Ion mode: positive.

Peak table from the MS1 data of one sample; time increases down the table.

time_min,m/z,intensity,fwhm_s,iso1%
10.96,141.964,5.0e1,9,-
10.98,279.222,2.0e1,3,-
11.00,241.883,1.9e1,4,-
11.00,330.128,1.6e1,6,-
11.01,143.961,1.9e1,3,-
11.02,140.991,1.6e1,7,-
11.03,113.015,1.7e1,36,-
11.04,577.273,4.9e1,10,-
11.04,113.964,4.7e1,6,-
11.04,351.150,2.9e1,4,-
11.04,158.006,1.9e1,5,-
11.04,263.241,1.3e1,4,-
11.05,499.326,1.9e1,5,-
11.05,697.426,1.3e1,3,-
11.07,355.279,2.0e1,3,-
11.08,661.360,1.6e1,4,-
11.09,130.966,2.2e1,14,-
11.11,558.163,3.8e1,5,-
11.13,559.172,3.7e1,3,-
11.13,561.166,2.9e1,4,-
11.13,143.960,2.3e1,7,-
11.13,355.283,1.5e1,4,-
11.15,469.223,4.9e1,5,-
11.16,558.171,4.9e1,8,-
11.16,461.182,1.6e1,3,-
11.18,527.231,5.9e1,6,-
11.18,983.539,2.9e1,6,-
11.18,139.990,2.7e1,4,-
11.19,115.965,2.6e1,20,-
11.20,559.172,4.3e1,4,-
11.20,561.177,3.3e1,10,-
11.20,494.330,2.8e1,4,-
11.20,577.224,1.6e1,7,-
11.20,506.248,4.8e1,3,-
11.20,1010.486,2.4e1,6,-
11.20,300.980,1.8e1,5,-
11.21,1010.502,2.3e1,6,-
11.21,335.156,1.6e1,3,-
11.21,410.193,1.4e1,7,-
11.22,480.304,5.5e1,5,-
11.22,111.519,2.4e1,21,-
11.22,470.243,2.2e1,3,-
11.25,139.985,3.1e1,3,-
11.25,288.628,2.4e1,8,-
11.25,287.633,2.3e1,6,-
11.25,182.983,1.8e1,2,-
11.26,561.272,4.8e1,5,-
11.26,128.952,2.6e1,3,-
11.26,143.960,1.7e1,6,-
11.26,601.261,3.3e1,11,-
11.27,633.198,6.2e1,4,-
11.27,335.168,1.4e1,6,-
11.28,581.281,2.8e1,4,-
11.28,997.630,2.0e1,7,-
11.28,535.210,2.0e1,4,-
11.29,452.242,6.4e1,11,-
11.29,158.961,6.1e1,4,-
11.29,113.964,3.6e1,6,-
11.29,240.102,2.7e1,6,-
11.29,521.776,1.6e1,4,-
11.29,992.599,1.6e1,3,-
11.29,130.005,1.3e1,5,-
11.31,634.206,2.6e1,7,-
11.31,130.968,2.1e1,4,-
11.31,335.160,1.5e1,4,-
11.31,241.888,1.4e1,5,-
11.32,560.369,7.7e1,3,-
11.32,522.127,1.5e1,3,-
11.33,542.314,4.4e1,8,-
11.33,158.006,2.7e1,7,-
11.33,154.986,1.8e1,3,-
11.34,632.193,5.1e1,10,-
11.34,139.988,3.4e1,8,-
11.34,561.382,3.3e1,4,-
11.34,158.000,2.1e1,7,-
11.35,110.019,3.1e1,35,-
11.35,533.345,2.8e1,8,-
11.35,482.317,2.7e1,2,-
11.35,602.267,1.4e1,7,-
11.36,355.276,4.6e1,10,-
11.36,637.202,3.4e1,8,-
11.36,143.963,2.1e1,10,-
11.36,545.272,1.4e1,4,-
11.37,561.266,6.4e1,7,-
11.37,596.301,4.4e1,10,-
11.37,634.193,2.8e1,6,-
11.37,128.955,2.4e1,9,-
11.37,543.265,2.0e1,6,-
11.37,440.283,1.9e1,4,-
11.37,117.956,1.3e1,2,-
11.37,112.517,1.8e1,25,-
11.38,113.967,3.9e1,7,-
11.40,515.316,2.0e1,4,-
11.41,532.342,7.1e1,7,-
11.41,569.237,2.5e1,5,-
11.42,568.229,3.2e1,4,-
11.42,506.262,2.2e1,4,-
11.42,546.352,7.7e1,7,-
11.42,337.278,6.9e1,11,-
11.42,470.234,5.2e1,7,-
11.42,992.599,2.6e1,4,-
11.42,293.215,2.0e1,3,-
11.43,1011.513,3.0e1,2,-
11.43,696.417,2.8e1,10,36
11.43,130.971,1.9e1,8,-
11.44,130.967,1.8e1,5,-
11.45,482.317,5.2e1,6,-
11.45,983.542,5.0e1,4,-
11.45,524.281,3.3e1,4,-
11.45,338.272,2.3e1,9,-
11.45,528.243,2.1e1,8,-
11.46,984.554,5.2e1,3,78
11.46,128.950,2.8e1,8,-
11.46,472.145,1.5e1,5,-
11.46,578.216,1.4e1,7,-
11.47,141.961,3.5e1,3,-
11.47,157.999,2.5e1,5,-
11.48,100.510,2.9e1,22,-
11.48,1026.561,2.6e1,4,-
11.48,158.005,1.8e1,9,-
11.48,1065.434,1.5e1,3,-
11.48,562.195,1.4e1,6,43
11.49,489.249,6.0e1,4,-
11.49,508.267,3.7e1,3,-
11.49,563.189,2.8e1,4,-
11.49,111.519,2.6e1,9,-
11.49,1013.506,2.0e1,6,-
11.49,521.787,1.6e1,4,-
11.50,561.183,4.3e1,4,-
11.50,139.989,2.7e1,4,-
11.51,529.246,4.8e1,14,-
11.51,259.208,4.4e1,9,-
11.51,526.267,2.2e1,5,-
11.52,481.286,2.4e1,4,-
11.52,182.970,2.1e1,4,-
11.52,289.145,1.4e1,4,-
11.53,997.626,4.3e1,4,56
11.53,275.203,3.6e1,3,-
11.53,392.187,2.2e1,3,-
11.53,534.207,1.9e1,4,-
11.53,1038.465,1.7e1,4,-
11.53,460.281,7.7e1,8,-
11.53,158.963,5.6e1,22,-
11.53,561.169,4.1e1,4,-
11.53,1011.517,3.7e1,7,-
11.53,1024.565,3.3e1,4,-
11.53,1012.492,2.1e1,5,-
11.54,1024.592,3.4e1,4,-
11.54,247.057,1.4e1,3,-
11.54,155.016,1.4e1,3,-
11.55,992.604,7.4e1,3,-
11.55,186.958,1.9e1,3,-
11.56,527.248,5.8e1,6,-
11.56,505.247,5.8e1,12,-
11.56,558.178,2.8e1,6,-
11.56,229.051,2.7e1,6,-
11.57,1075.479,3.4e1,5,62
11.57,1078.497,2.1e1,4,-
11.57,431.197,1.7e1,9,-
11.57,1084.498,1.4e1,5,-
11.58,1052.626,7.2e1,4,-
11.58,287.623,4.5e1,4,-
11.58,533.346,4.3e1,3,-
11.58,288.630,3.4e1,8,-
11.58,637.179,1.5e1,6,-
11.58,412.205,5.6e1,8,-
11.58,515.323,4.0e1,4,-
11.58,553.274,3.6e1,9,-
11.58,542.779,2.8e1,5,-
11.59,412.212,4.5e1,4,-
11.59,544.777,3.5e1,6,-
11.59,573.247,1.9e1,4,-
11.59,287.125,1.8e1,6,-
11.59,240.106,1.8e1,6,-
11.59,311.027,1.8e1,4,-
11.61,580.293,4.1e1,6,-
11.61,141.967,3.5e1,4,-
11.61,453.244,2.3e1,3,-
11.62,547.364,5.5e1,7,-
11.62,533.352,5.4e1,6,-
11.63,406.175,2.6e1,9,-
11.64,515.309,4.9e1,4,-
11.64,338.280,4.3e1,5,-
11.64,534.326,2.3e1,4,-
11.64,113.014,1.7e1,34,-
11.64,309.032,1.6e1,6,-
11.64,497.313,6.7e1,7,39
11.64,141.962,4.2e1,7,-
11.64,632.201,1.6e1,5,-
11.65,561.372,7.6e1,9,-
11.66,543.769,4.6e1,7,-
11.66,243.215,4.1e1,7,-
11.67,568.233,6.6e1,10,-
11.67,635.200,4.4e1,4,-
11.67,309.214,2.4e1,4,-
11.67,117.961,1.3e1,4,-
11.69,651.197,2.0e1,4,-
11.69,338.274,5.1e1,7,-
11.71,100.508,3.4e1,9,-
11.72,101.070,1.5e1,6,-
